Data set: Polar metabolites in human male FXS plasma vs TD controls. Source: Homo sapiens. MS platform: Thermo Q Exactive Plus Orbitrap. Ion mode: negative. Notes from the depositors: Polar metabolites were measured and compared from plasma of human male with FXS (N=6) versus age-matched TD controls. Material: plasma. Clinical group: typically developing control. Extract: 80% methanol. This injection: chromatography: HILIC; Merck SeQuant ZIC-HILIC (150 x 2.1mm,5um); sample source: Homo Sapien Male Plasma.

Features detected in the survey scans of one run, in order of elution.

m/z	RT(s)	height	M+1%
141.018	468	3.3e5	-
154.054	468	2.0e5	-
72.008	468	1.9e5	-
112.039	468	1.9e5	-
164.046	468	1.8e5	-
295.102	468	1.6e5	9
176.057	468	1.3e5	-
148.062	468	1.3e5	-
143.070	468	1.3e5	-
178.061	468	1.1e5	-
176.082	468	1.1e5	-
302.128	468	1.1e5	-
170.046	468	9.2e4	-
79.956	468	9.2e4	-
94.950	468	8.6e4	-
340.070	468	7.7e4	-
172.062	469	3.9e5	-
122.063	469	3.7e5	-
205.071	469	2.8e5	-
292.016	469	2.1e5	-
116.024	469	1.8e5	-
89.013	469	1.8e5	-
135.030	469	1.4e5	-
203.093	469	1.3e5	-
203.057	469	1.2e5	-
246.099	469	1.2e5	-
191.093	469	1.2e5	-
199.073	469	1.1e5	-
190.061	469	1.0e5	-
122.071	469	9.4e4	-
140.045	469	9.1e4	-
337.134	469	8.1e4	-
217.083	469	7.1e4	-
316.115	471	1.8e5	9
238.108	471	1.2e5	-
139.021	471	1.0e5	-
81.033	471	6.9e4	-
262.093	471	6.7e4	-
331.114	471	7.7e5	13
176.043	472	3.8e5	-
159.029	472	2.3e5	-
108.055	472	1.9e5	-
140.071	472	1.6e5	-
335.129	472	1.3e5	-
153.030	472	1.3e5	-
193.035	472	8.9e4	-
406.005	472	1.3e5	24
110.071	474	7.6e5	-
137.035	474	5.9e5	-
155.058	474	5.5e5	-
97.028	474	4.5e5	-
139.983	474	4.0e5	-
196.072	474	3.1e5	-
328.028	474	2.1e5	-
147.029	474	1.5e5	-
394.092	474	1.1e5	29
157.086	474	9.6e4	-
197.092	474	8.4e4	-
245.043	474	1.6e5	-
119.034	475	7.9e5	-
173.957	475	3.1e5	-
300.040	475	2.6e5	26
135.029	475	2.0e5	-
242.052	475	1.7e5	-
155.946	475	1.6e5	-
238.128	475	1.5e5	-
376.082	475	1.0e5	-
103.002	475	9.0e4	-
156.943	475	7.7e4	-
365.052	475	6.9e4	-
412.103	475	7.0e4	-
130.086	476	6.4e5	-
139.006	476	1.9e5	-
229.083	476	1.8e5	-
126.055	476	1.1e5	-
185.082	476	1.1e5	-
182.056	476	1.0e5	-
154.001	476	8.6e4	-
215.056	476	8.4e4	-
209.066	476	8.2e4	-
231.099	476	7.8e4	-
165.066	476	6.5e4	-
283.114	478	3.3e5	11
280.979	478	1.4e5	-
123.901	478	1.3e5	-
164.071	478	9.2e4	-
94.950	478	7.0e4	-
372.151	478	6.8e4	-
312.095	478	6.7e4	-
310.115	478	6.2e5	12
329.057	478	1.0e5	-
262.083	478	6.7e4	-
80.964	479	5.8e5	-
169.097	479	5.4e5	-
293.176	479	3.4e5	-
268.104	479	3.1e5	-
221.012	479	2.2e5	-
417.188	479	1.9e5	-
171.005	479	1.5e5	-
146.045	479	1.4e5	-
89.036	479	1.2e5	-
144.037	479	1.1e5	-
146.024	479	1.1e5	-
397.116	479	1.1e5	-
179.001	479	9.4e4	-
191.019	479	9.3e4	-
304.028	479	7.5e4	-
132.065	481	6.7e5	-
401.076	481	4.2e5	15
72.992	481	4.2e5	-
310.126	481	3.5e5	19
349.162	481	1.8e5	17
282.034	481	1.8e5	-
174.954	481	1.7e5	-
312.130	481	1.3e5	10
127.039	481	1.1e5	-
92.046	481	1.1e5	-
178.072	481	1.0e5	-
250.093	481	7.2e4	-
203.001	481	6.5e4	-
283.030	481	6.4e5	-
383.065	481	2.5e5	18
463.094	481	9.8e4	-
73.028	482	5.6e5	-
99.007	482	2.9e5	-
298.990	482	2.4e5	-
227.115	482	1.9e5	-
135.055	482	1.6e5	-
362.008	482	1.6e5	-
182.031	482	1.6e5	-
108.038	482	1.4e5	-
220.101	482	1.4e5	-
175.024	482	9.1e4	-
176.046	482	8.6e4	-
156.943	482	8.4e4	-
341.150	482	6.9e4	-
490.978	482	6.8e4	-
546.173	482	2.3e5	-
473.240	482	6.6e4	29
97.028	484	6.1e5	-
83.012	484	5.3e5	-
359.120	484	4.3e5	-
148.990	484	3.7e5	-
118.979	484	3.6e5	-
445.083	484	3.5e5	19
360.011	484	3.0e5	-
343.046	484	2.9e5	-
116.927	484	2.4e5	-
72.016	484	2.1e5	-
99.044	484	2.0e5	-
438.985	484	1.7e5	-
322.114	484	1.3e5	-
180.041	484	1.1e5	-
238.083	484	1.0e5	-
444.087	484	9.4e4	-
236.105	484	8.8e4	-
154.086	484	8.7e4	-
294.179	484	8.6e4	-
86.032	484	8.6e4	-
153.016	484	8.3e4	-
187.097	484	7.3e4	-
370.113	484	7.1e4	-
188.093	484	6.8e4	-
308.118	484	1.5e5	-
367.125	484	9.3e4	-
305.099	484	7.6e4	-
237.091	485	6.5e5	9
77.968	485	5.6e5	-
187.072	485	5.1e5	-
106.980	485	4.0e5	-
145.055	485	3.5e5	-
120.995	485	2.3e5	-
180.033	485	1.7e5	-
175.072	485	1.3e5	-
185.111	485	1.0e5	-
363.004	485	9.4e4	-
523.060	485	8.6e4	-
222.078	485	8.4e4	-
408.898	485	7.3e4	-
403.103	485	2.0e5	-
397.005	486	1.9e5	-
177.040	486	1.6e5	-
144.029	486	1.1e5	-
239.064	486	8.5e4	-
385.092	487	2.2e5	-
378.994	487	9.7e4	20
327.068	487	8.6e4	17
313.113	488	8.0e5	11
145.055	488	5.2e5	-
131.045	488	4.6e5	-
367.082	488	3.3e5	-
227.104	488	1.4e5	-
81.952	488	1.4e5	-
364.038	488	1.0e5	-
327.130	488	9.8e4	-
94.950	488	9.3e4	-
382.048	489	7.9e5	10
304.071	489	5.7e5	-
166.017	489	4.3e5	-
87.044	489	3.5e5	-
383.100	489	3.3e5	-
432.129	489	2.8e5	18
108.011	489	2.3e5	-
151.050	489	2.3e5	-
84.044	489	2.0e5	-
135.011	489	1.6e5	-
346.056	489	1.5e5	27
335.095	489	1.3e5	-
230.104	489	1.2e5	-
126.055	489	1.1e5	-
97.181	489	1.0e5	-
109.028	489	9.7e4	-
163.049	489	9.3e4	-
288.076	489	8.9e4	-
327.180	489	6.5e4	-
292.059	489	7.9e5	-
460.026	489	1.4e5	20
320.027	489	1.2e5	-
481.165	489	1.0e5	-
475.147	489	7.6e4	-
121.028	491	7.1e5	-
286.060	491	6.8e5	10
125.006	491	6.7e5	-
326.129	491	5.3e5	-
170.045	491	4.5e5	-
290.088	491	3.1e5	-
74.992	491	1.5e5	-
382.104	491	1.3e5	-
460.110	491	1.1e5	-
308.033	491	9.9e4	-
459.170	491	9.8e4	31
294.135	491	6.8e4	-
438.115	491	7.9e4	22
133.050	492	7.4e5	-
146.058	492	5.3e5	-
167.043	492	4.4e5	-
173.045	492	3.5e5	-
101.071	492	3.4e5	-
100.039	492	2.7e5	-
126.018	492	2.2e5	-
212.056	492	1.9e5	-
160.061	492	1.5e5	-
230.067	492	1.4e5	-
103.002	492	1.2e5	-
439.055	492	9.2e4	-
223.073	492	9.0e4	-
454.093	492	8.5e4	15
269.116	492	8.3e4	-
398.004	492	7.8e4	-
356.150	492	6.6e4	-
178.072	492	6.5e4	-
233.104	492	6.5e4	-
122.035	493	7.6e5	-
121.040	493	7.4e5	-
171.067	493	7.3e5	-
136.050	493	7.2e5	-
92.024	493	6.9e5	-
120.056	493	6.7e5	-
90.008	493	6.5e5	-
124.011	493	6.5e5	-
159.067	493	6.4e5	-
105.045	493	6.3e5	-
145.067	493	5.8e5	-
125.034	493	5.3e5	-
82.040	493	5.1e5	-
108.019	493	5.0e5	-
186.078	493	4.6e5	-
172.062	493	4.0e5	-
95.024	493	3.8e5	-
110.035	493	3.6e5	-
189.077	493	3.5e5	-
125.003	493	3.4e5	-
202.072	493	3.3e5	-
177.077	493	2.9e5	-
173.082	493	2.8e5	-
187.062	493	2.7e5	-
201.077	493	2.4e5	-
124.019	493	2.4e5	-
190.073	493	2.3e5	-
158.046	493	2.3e5	-
249.022	493	2.2e5	-
200.056	493	2.2e5	-
97.039	493	1.9e5	-
152.045	493	1.8e5	-
191.056	493	1.7e5	-
139.050	493	1.7e5	-
185.082	493	1.6e5	-
123.994	493	1.6e5	-
211.073	493	1.6e5	-
199.062	493	1.5e5	-
205.159	493	1.4e5	-
123.992	493	1.4e5	-
111.055	493	1.2e5	-
118.004	493	1.2e5	-
124.014	493	1.2e5	-
162.077	493	1.0e5	-
399.132	493	9.7e4	15
185.046	493	9.4e4	-
84.942	493	9.1e4	-
164.071	493	8.2e4	-
201.019	493	7.7e4	-
540.054	494	6.7e4	17
78.965	495	4.0e5	-
156.056	495	1.8e5	-
357.152	495	1.8e5	10
123.962	495	1.7e5	-
218.067	495	1.5e5	-
241.084	495	1.4e5	-
119.060	495	1.3e5	-
148.014	495	1.3e5	-
253.083	495	1.2e5	-
173.056	495	1.1e5	-
151.039	495	9.9e4	-
185.111	495	9.9e4	-
266.116	495	8.5e4	-
264.100	495	7.7e4	-
357.940	495	6.6e4	-
235.073	495	6.6e4	-
336.097	495	1.5e5	9
259.057	495	9.6e4	-
384.045	495	7.2e4	-
211.082	496	3.1e5	-
108.044	496	1.6e5	-
208.028	496	1.3e5	-
298.972	496	9.8e4	-
321.024	496	9.7e4	-
193.050	496	7.1e4	-
362.064	497	1.6e5	-
311.110	497	1.1e5	-
299.097	497	8.0e4	-
375.950	498	7.5e5	22
297.973	498	7.0e5	-
82.028	498	6.9e5	-
114.018	498	4.4e5	-
91.029	498	4.3e5	-
453.928	498	2.0e5	26
149.045	498	1.5e5	-
210.931	498	1.3e5	-
94.992	498	1.2e5	-
236.077	498	1.1e5	-
146.024	498	9.6e4	-
299.969	498	8.6e4	-
237.049	498	2.4e5	7
305.012	498	1.6e5	-
404.105	498	9.1e4	-
247.059	498	7.3e4	-
130.086	499	5.9e5	-
170.996	499	5.2e5	-
377.086	499	3.5e5	13
243.018	499	3.2e5	-
190.035	499	2.8e5	-
158.008	499	2.8e5	-
146.045	499	2.5e5	-
473.163	499	2.3e5	18
155.045	499	1.4e5	-
144.066	499	1.3e5	-
395.131	499	1.1e5	-
78.973	499	7.4e4	-
293.099	499	6.6e4	-
467.010	499	3.5e5	25
266.089	499	2.5e5	18
257.078	499	1.2e5	-
377.002	499	1.1e5	-
329.124	499	8.0e4	-
497.082	499	7.6e4	-
393.034	499	7.5e4	-
389.033	501	7.9e5	12
122.975	501	7.3e5	-
135.944	501	5.2e5	-
171.077	501	4.9e5	-
339.200	501	4.8e5	18
232.028	501	4.7e5	4
265.148	501	3.9e5	-
406.903	501	3.7e5	-
194.905	501	2.9e5	-
216.064	501	2.7e5	-
191.019	501	2.5e5	-
139.006	501	2.5e5	-
254.067	501	2.0e5	-
110.974	501	1.9e5	-
193.035	501	1.9e5	-
197.056	501	1.7e5	-
272.078	501	1.7e5	-
267.072	501	1.5e5	-
236.056	501	1.5e5	-
484.880	501	1.2e5	23
248.080	501	1.1e5	-
336.899	501	1.1e5	37
250.039	501	1.1e5	-
371.022	501	1.0e5	-
299.025	501	8.6e4	-
109.028	501	8.2e4	-
100.984	501	8.2e4	-
154.050	501	7.7e4	-
238.072	501	7.0e4	-
319.103	501	6.8e4	-
343.995	501	7.9e5	11
297.153	501	4.6e5	16
305.099	501	2.1e5	-
293.045	501	1.3e5	-
